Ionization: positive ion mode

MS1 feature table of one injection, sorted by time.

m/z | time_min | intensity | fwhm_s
130.009 | 0.05 | 9.5e0 | 4
128.953 | 0.06 | 3.7e1 | 4
158.008 | 0.06 | 1.6e1 | 4
107.952 | 0.06 | 1.2e1 | 10
117.939 | 0.10 | 2.3e1 | 4
163.955 | 0.13 | 1.0e1 | 4
139.971 | 0.14 | 1.5e1 | 7
145.934 | 0.16 | 2.7e1 | 11
158.008 | 0.16 | 1.9e1 | 8
114.972 | 0.19 | 1.3e1 | 5
163.946 | 0.19 | 1.3e1 | 3
182.967 | 0.25 | 1.0e1 | 9
241.889 | 0.25 | 1.7e1 | 4
263.871 | 0.26 | 1.0e1 | 5
158.001 | 0.29 | 1.1e1 | 4
111.027 | 0.31 | 1.0e1 | 7
143.964 | 0.34 | 3.3e1 | 19
139.967 | 0.35 | 1.5e1 | 10
118.946 | 0.35 | 1.4e1 | 12
114.969 | 0.36 | 1.7e1 | 9
112.960 | 0.36 | 1.2e1 | 8
145.938 | 0.36 | 3.1e1 | 13
159.972 | 0.36 | 1.8e1 | 3
186.964 | 0.38 | 2.7e1 | 8
118.947 | 0.40 | 1.3e1 | 6
158.010 | 0.41 | 1.2e1 | 4
182.964 | 0.45 | 1.0e1 | 5
158.006 | 0.46 | 1.3e1 | 4
184.989 | 0.47 | 9.1e0 | 4
107.952 | 0.48 | 1.5e1 | 4
142.968 | 0.48 | 1.3e1 | 6
112.962 | 0.48 | 9.1e0 | 3
143.960 | 0.50 | 2.5e1 | 7
145.935 | 0.55 | 3.0e1 | 8
186.965 | 0.59 | 2.2e1 | 4
142.965 | 0.59 | 1.1e1 | 6
107.951 | 0.59 | 1.0e1 | 6
128.955 | 0.60 | 4.2e1 | 17
117.938 | 0.60 | 2.1e1 | 6
135.953 | 0.60 | 1.6e1 | 13
159.969 | 0.61 | 1.4e1 | 5
158.007 | 0.61 | 1.2e1 | 8
186.960 | 0.62 | 2.7e1 | 10
195.917 | 0.63 | 1.0e1 | 4
241.894 | 0.66 | 1.5e1 | 4
118.945 | 0.67 | 1.5e1 | 10
146.170 | 0.68 | 3.9e1 | 4
445.839 | 0.70 | 4.1e1 | 4
152.041 | 0.70 | 3.3e1 | 5
153.035 | 0.70 | 2.4e1 | 4
785.818 | 0.70 | 2.4e1 | 3
756.847 | 0.70 | 2.1e1 | 4
786.815 | 0.70 | 2.1e1 | 3
327.904 | 0.71 | 4.3e1 | 3
703.798 | 0.71 | 4.0e1 | 4
557.867 | 0.71 | 3.9e1 | 3
525.910 | 0.71 | 3.7e1 | 4
442.881 | 0.71 | 3.6e1 | 3
117.949 | 0.71 | 3.6e1 | 3
610.893 | 0.71 | 3.6e1 | 3
242.002 | 0.71 | 3.5e1 | 4
105.006 | 0.71 | 3.3e1 | 4
452.910 | 0.71 | 2.9e1 | 3
110.268 | 0.71 | 2.4e1 | 3
149.958 | 0.71 | 2.3e1 | 5
267.939 | 0.71 | 2.2e1 | 3
752.853 | 0.71 | 2.0e1 | 2
203.977 | 0.71 | 1.5e1 | 4
244.958 | 0.71 | 1.3e1 | 4
826.823 | 0.71 | 1.0e1 | 3
441.880 | 0.72 | 4.8e1 | 3
215.921 | 0.72 | 4.4e1 | 3
123.044 | 0.72 | 3.8e1 | 4
263.942 | 0.72 | 3.7e1 | 3
614.870 | 0.72 | 2.9e1 | 3
130.023 | 0.72 | 2.9e1 | 3
285.898 | 0.72 | 2.6e1 | 3
498.919 | 0.72 | 2.3e1 | 4
900.795 | 0.72 | 1.9e1 | 3
243.010 | 0.72 | 1.7e1 | 4
868.837 | 0.72 | 1.4e1 | 4
153.951 | 0.72 | 9.1e0 | 3
242.926 | 0.73 | 1.2e1 | 4
1173.437 | 0.79 | 4.3e1 | 2
1207.443 | 0.79 | 4.0e1 | 3
1244.411 | 0.79 | 3.9e1 | 3
1550.281 | 0.79 | 4.8e1 | 2
990.521 | 0.79 | 3.8e1 | 4
298.998 | 0.84 | 4.2e1 | 3
120.068 | 0.85 | 3.4e1 | 3
608.779 | 0.85 | 2.5e1 | 2
131.058 | 0.86 | 2.9e1 | 5
130.972 | 0.86 | 1.4e1 | 5
300.062 | 0.87 | 1.3e1 | 4
203.061 | 0.88 | 2.5e1 | 4
202.954 | 0.89 | 1.8e1 | 4
513.132 | 0.90 | 3.0e1 | 3
166.923 | 0.90 | 1.5e1 | 3
442.973 | 0.90 | 1.7e1 | 4
1544.407 | 0.93 | 2.3e1 | 4
265.024 | 0.93 | 2.0e1 | 4
133.061 | 0.94 | 4.8e1 | 7
271.084 | 0.94 | 4.7e1 | 3
696.229 | 0.94 | 4.2e1 | 2
432.176 | 0.94 | 2.7e1 | 2
184.074 | 0.94 | 1.5e1 | 4
414.052 | 0.95 | 3.6e1 | 3
542.150 | 0.95 | 3.4e1 | 3
219.105 | 0.95 | 3.3e1 | 4
112.054 | 0.95 | 2.5e1 | 3
225.023 | 0.95 | 1.5e1 | 5
115.040 | 0.95 | 1.5e1 | 5
134.047 | 0.96 | 4.6e1 | 3
152.062 | 0.96 | 3.8e1 | 2
541.639 | 0.96 | 3.2e1 | 2
294.012 | 0.96 | 2.5e1 | 4
1139.273 | 0.96 | 1.8e1 | 4
428.047 | 0.96 | 1.7e1 | 4
189.048 | 0.96 | 1.4e1 | 5
146.096 | 0.96 | 4.0e1 | 2
174.081 | 0.96 | 3.7e1 | 2
477.175 | 0.96 | 1.9e1 | 4
337.092 | 0.97 | 3.0e1 | 3
397.045 | 0.97 | 2.7e1 | 6
455.014 | 0.97 | 2.1e1 | 4
368.010 | 0.97 | 2.0e1 | 2
859.128 | 0.98 | 4.3e1 | 3
805.169 | 0.98 | 2.2e1 | 3
518.006 | 0.98 | 1.6e1 | 4
569.936 | 0.99 | 1.0e1 | 4
533.080 | 1.00 | 2.9e1 | 4
433.028 | 1.00 | 2.2e1 | 4
530.068 | 1.00 | 1.3e1 | 5
174.896 | 1.00 | 1.1e1 | 5
157.018 | 1.03 | 1.8e1 | 4
463.065 | 1.03 | 1.0e1 | 2
324.011 | 1.05 | 2.1e1 | 6
334.976 | 1.06 | 1.3e1 | 2
102.055 | 1.06 | 1.0e1 | 9
324.979 | 1.07 | 1.4e1 | 4
286.926 | 1.07 | 2.1e1 | 6
368.004 | 1.07 | 1.6e1 | 5
247.044 | 1.08 | 1.4e1 | 5
231.974 | 1.09 | 3.0e1 | 3
543.133 | 1.09 | 2.8e1 | 3
322.972 | 1.11 | 4.4e1 | 7
205.956 | 1.11 | 3.3e1 | 11
334.981 | 1.12 | 1.9e1 | 4
158.965 | 1.12 | 1.8e1 | 3
324.975 | 1.12 | 1.6e1 | 3
134.046 | 1.12 | 1.1e1 | 10
113.969 | 1.13 | 2.2e1 | 10
138.063 | 1.13 | 1.0e1 | 5
215.971 | 1.13 | 9.1e0 | 5
189.957 | 1.14 | 1.0e1 | 6
134.050 | 1.14 | 9.1e0 | 4
118.090 | 1.15 | 3.1e1 | 4
147.082 | 1.16 | 2.1e1 | 7
276.128 | 1.17 | 3.9e1 | 5
113.966 | 1.17 | 2.6e1 | 7
158.963 | 1.19 | 3.3e1 | 5
263.028 | 1.19 | 3.2e1 | 9
127.043 | 1.19 | 1.1e1 | 4
148.061 | 1.20 | 2.2e1 | 5
130.971 | 1.22 | 2.5e1 | 8
514.130 | 1.23 | 9.1e0 | 4
148.066 | 1.24 | 2.0e1 | 3
174.084 | 1.24 | 1.5e1 | 2
114.972 | 1.24 | 1.3e1 | 5
152.060 | 1.25 | 3.3e1 | 3
143.964 | 1.25 | 1.6e1 | 9
128.954 | 1.27 | 3.2e1 | 15
275.992 | 1.27 | 1.5e1 | 3
217.955 | 1.29 | 1.6e1 | 4
219.100 | 1.29 | 3.0e1 | 4
101.020 | 1.29 | 1.5e1 | 2
112.055 | 1.29 | 1.4e1 | 4
148.062 | 1.29 | 1.3e1 | 3
139.027 | 1.29 | 1.1e1 | 4
277.030 | 1.30 | 3.3e1 | 3
130.094 | 1.30 | 2.0e1 | 3
143.967 | 1.31 | 1.9e1 | 8
130.969 | 1.31 | 1.7e1 | 4
115.044 | 1.31 | 1.2e1 | 5
142.967 | 1.31 | 1.0e1 | 3
161.098 | 1.32 | 4.1e1 | 4
158.966 | 1.33 | 3.7e1 | 13
113.969 | 1.33 | 3.2e1 | 14
113.026 | 1.34 | 1.5e1 | 3
148.067 | 1.34 | 1.5e1 | 3
242.994 | 1.36 | 4.3e1 | 4
130.050 | 1.36 | 1.6e1 | 4
263.022 | 1.37 | 1.7e1 | 8
113.966 | 1.38 | 2.7e1 | 11
143.036 | 1.38 | 1.8e1 | 7
222.069 | 1.38 | 1.2e1 | 4
246.987 | 1.40 | 1.5e1 | 3
283.959 | 1.41 | 1.6e1 | 4
434.984 | 1.41 | 1.3e1 | 5
269.974 | 1.42 | 2.6e1 | 6
123.053 | 1.42 | 1.6e1 | 5
104.054 | 1.43 | 2.6e1 | 5
114.974 | 1.44 | 1.2e1 | 6
465.980 | 1.45 | 1.1e1 | 4
134.046 | 1.45 | 1.0e1 | 4
170.022 | 1.47 | 1.9e1 | 4
227.020 | 1.48 | 4.8e1 | 3
143.037 | 1.48 | 4.3e1 | 5
247.135 | 1.48 | 3.9e1 | 3
228.053 | 1.48 | 3.1e1 | 3
322.590 | 1.48 | 3.0e1 | 6
125.027 | 1.49 | 3.4e1 | 3
189.128 | 1.49 | 2.8e1 | 3
335.948 | 1.49 | 2.7e1 | 3
116.071 | 1.49 | 9.1e0 | 3
682.912 | 1.50 | 3.0e1 | 3
187.112 | 1.50 | 2.9e1 | 4
263.957 | 1.50 | 2.9e1 | 5
193.043 | 1.50 | 2.1e1 | 5
323.088 | 1.50 | 2.0e1 | 4
435.974 | 1.50 | 1.9e1 | 4
338.592 | 1.50 | 1.0e1 | 5
406.154 | 1.51 | 3.9e1 | 3
175.026 | 1.51 | 3.8e1 | 4
442.985 | 1.51 | 3.2e1 | 4
433.985 | 1.51 | 1.8e1 | 3
643.169 | 1.51 | 1.7e1 | 6
229.158 | 1.51 | 3.7e1 | 4
346.126 | 1.51 | 1.8e1 | 4
419.964 | 1.51 | 1.2e1 | 5
385.082 | 1.51 | 9.1e0 | 4
201.961 | 1.52 | 4.4e1 | 6
104.108 | 1.52 | 1.3e1 | 7
188.104 | 1.52 | 1.2e1 | 3
166.078 | 1.54 | 1.9e1 | 4
128.957 | 1.56 | 2.8e1 | 5
186.962 | 1.58 | 1.6e1 | 8
337.091 | 1.58 | 1.5e1 | 5
170.085 | 1.60 | 2.7e1 | 7
114.972 | 1.60 | 1.5e1 | 6
228.974 | 1.63 | 4.5e1 | 5
211.966 | 1.63 | 2.0e1 | 3
256.964 | 1.63 | 1.6e1 | 5
111.025 | 1.63 | 1.0e1 | 5
326.978 | 1.63 | 1.0e1 | 3
643.172 | 1.64 | 1.9e1 | 5
166.062 | 1.65 | 2.8e1 | 2
143.041 | 1.67 | 1.0e1 | 4
129.018 | 1.67 | 9.6e0 | 6
127.047 | 1.67 | 1.2e1 | 6
117.937 | 1.69 | 1.9e1 | 13
145.939 | 1.69 | 1.7e1 | 3
182.085 | 1.69 | 1.5e1 | 8
114.972 | 1.70 | 1.2e1 | 5
514.134 | 1.73 | 2.3e1 | 14
158.007 | 1.74 | 1.3e1 | 6
330.062 | 1.77 | 2.7e1 | 2
323.088 | 1.77 | 2.0e1 | 8
114.967 | 1.78 | 1.3e1 | 4
135.946 | 1.79 | 1.2e1 | 4
643.177 | 1.81 | 3.3e1 | 4
112.957 | 1.81 | 1.0e1 | 8
114.057 | 1.84 | 1.0e1 | 4
186.959 | 1.84 | 1.9e1 | 4
229.160 | 1.85 | 4.4e1 | 8
115.967 | 1.85 | 9.1e0 | 3
145.019 | 1.86 | 1.7e1 | 2
217.956 | 1.88 | 2.6e1 | 4
275.568 | 1.88 | 2.5e1 | 3
213.986 | 1.88 | 1.7e1 | 4
242.562 | 1.88 | 1.0e1 | 4
159.967 | 1.88 | 9.1e0 | 4
408.000 | 1.89 | 4.4e1 | 2
328.154 | 1.89 | 2.3e1 | 2
308.583 | 1.89 | 2.0e1 | 3
356.086 | 1.89 | 1.3e1 | 4
189.959 | 1.89 | 4.4e1 | 3
152.062 | 1.89 | 3.6e1 | 3
275.017 | 1.89 | 1.7e1 | 6
221.096 | 1.89 | 1.4e1 | 3
241.156 | 1.91 | 2.7e1 | 8
139.030 | 1.91 | 9.1e0 | 5
189.127 | 1.92 | 2.0e1 | 2
145.017 | 1.93 | 2.0e1 | 3
205.038 | 1.94 | 3.9e1 | 8
133.110 | 1.96 | 3.3e1 | 3
991.342 | 1.96 | 9.1e0 | 5
117.936 | 1.97 | 1.2e1 | 5
308.098 | 1.97 | 1.0e1 | 7
241.164 | 1.98 | 2.8e1 | 6
114.972 | 2.00 | 1.4e1 | 10
116.070 | 2.04 | 1.4e1 | 6
241.160 | 2.08 | 2.2e1 | 6
102.014 | 2.08 | 1.0e1 | 5
111.022 | 2.13 | 2.5e1 | 11
268.109 | 2.13 | 1.8e1 | 5
114.974 | 2.13 | 1.3e1 | 6
117.941 | 2.13 | 1.0e1 | 4
322.093 | 2.15 | 1.0e1 | 5
123.049 | 2.16 | 1.3e1 | 3
384.025 | 2.16 | 1.5e1 | 3
478.118 | 2.16 | 1.0e1 | 4
186.959 | 2.19 | 2.6e1 | 5
568.145 | 2.20 | 2.8e1 | 3
112.963 | 2.20 | 1.1e1 | 6
115.965 | 2.22 | 1.0e1 | 3
150.056 | 2.22 | 2.9e1 | 4
322.087 | 2.22 | 9.1e0 | 4
150.060 | 2.23 | 3.4e1 | 3
117.936 | 2.25 | 1.8e1 | 6
143.964 | 2.27 | 1.5e1 | 13
158.009 | 2.30 | 1.9e1 | 8
189.130 | 2.33 | 2.7e1 | 3
114.971 | 2.35 | 2.0e1 | 6
102.013 | 2.36 | 1.0e1 | 7
243.053 | 2.36 | 9.1e0 | 4
110.020 | 2.38 | 9.1e0 | 10
217.161 | 2.39 | 3.2e1 | 3
112.959 | 2.41 | 1.0e1 | 5
215.145 | 2.42 | 1.0e1 | 7
186.961 | 2.44 | 3.6e1 | 27
169.053 | 2.45 | 2.7e1 | 3
130.014 | 2.45 | 1.3e1 | 6
247.135 | 2.46 | 4.4e1 | 3
111.989 | 2.46 | 1.4e1 | 11
145.934 | 2.47 | 1.6e1 | 6
114.972 | 2.47 | 1.4e1 | 2
115.970 | 2.47 | 1.2e1 | 6
112.958 | 2.49 | 1.6e1 | 5
171.028 | 2.52 | 2.1e1 | 3
113.001 | 2.52 | 1.5e1 | 3
112.020 | 2.52 | 1.0e1 | 11
131.053 | 2.55 | 4.3e1 | 3
179.073 | 2.59 | 2.1e1 | 3
112.964 | 2.59 | 1.5e1 | 5
186.960 | 2.60 | 3.4e1 | 13
158.008 | 2.60 | 2.1e1 | 7
338.111 | 2.60 | 1.3e1 | 3
236.949 | 2.60 | 1.0e1 | 5
114.977 | 2.61 | 1.1e1 | 8
115.965 | 2.61 | 1.0e1 | 6
368.103 | 2.62 | 2.8e1 | 3
156.973 | 2.64 | 1.1e1 | 3
384.024 | 2.64 | 9.4e0 | 3
112.020 | 2.65 | 1.4e1 | 8
252.083 | 2.65 | 9.1e0 | 3
203.143 | 2.66 | 3.6e1 | 3
145.933 | 2.66 | 1.9e1 | 8
110.019 | 2.66 | 9.1e0 | 9
157.135 | 2.66 | 9.1e0 | 2
195.129 | 2.67 | 1.6e1 | 3
165.064 | 2.68 | 1.2e1 | 4
182.973 | 2.68 | 1.1e1 | 3
115.968 | 2.71 | 1.1e1 | 4
159.964 | 2.71 | 1.0e1 | 8
130.010 | 2.74 | 9.1e0 | 9
112.962 | 2.75 | 1.1e1 | 6
115.966 | 2.76 | 1.1e1 | 6
117.936 | 2.76 | 1.0e1 | 5
171.998 | 2.77 | 9.8e0 | 5
158.006 | 2.78 | 2.4e1 | 9
112.016 | 2.79 | 1.1e1 | 8
169.980 | 2.82 | 1.3e1 | 3
110.019 | 2.82 | 9.7e0 | 5
111.985 | 2.84 | 1.7e1 | 9
219.055 | 2.86 | 3.6e1 | 4
102.017 | 2.86 | 1.0e1 | 6
115.965 | 2.90 | 1.0e1 | 8
360.211 | 2.92 | 1.1e1 | 4
128.956 | 2.93 | 4.5e1 | 12
135.107 | 2.93 | 2.7e1 | 3
112.019 | 2.93 | 1.2e1 | 7
247.134 | 2.93 | 1.1e1 | 3
114.973 | 2.96 | 1.4e1 | 11
236.937 | 2.98 | 9.1e0 | 5
158.006 | 3.02 | 2.3e1 | 15
159.970 | 3.03 | 1.3e1 | 8
111.989 | 3.03 | 1.0e1 | 6
302.214 | 3.05 | 2.1e1 | 3
130.011 | 3.06 | 1.0e1 | 4
115.969 | 3.07 | 1.6e1 | 16
143.966 | 3.09 | 1.1e1 | 9
231.174 | 3.09 | 2.9e1 | 4
235.150 | 3.10 | 4.0e1 | 3
757.202 | 3.10 | 1.3e1 | 5
159.965 | 3.10 | 1.2e1 | 4
110.020 | 3.11 | 1.3e1 | 18
117.935 | 3.12 | 1.2e1 | 3
102.014 | 3.12 | 1.0e1 | 4
229.161 | 3.13 | 3.9e1 | 5
116.074 | 3.14 | 9.1e0 | 4
700.163 | 3.15 | 1.5e1 | 3
146.065 | 3.20 | 2.4e1 | 2
114.973 | 3.22 | 1.6e1 | 25
207.072 | 3.22 | 1.5e1 | 4
112.962 | 3.22 | 1.2e1 | 4
117.940 | 3.22 | 1.2e1 | 10
307.174 | 3.24 | 4.5e1 | 4
111.021 | 3.26 | 2.9e1 | 33
111.985 | 3.26 | 1.4e1 | 5
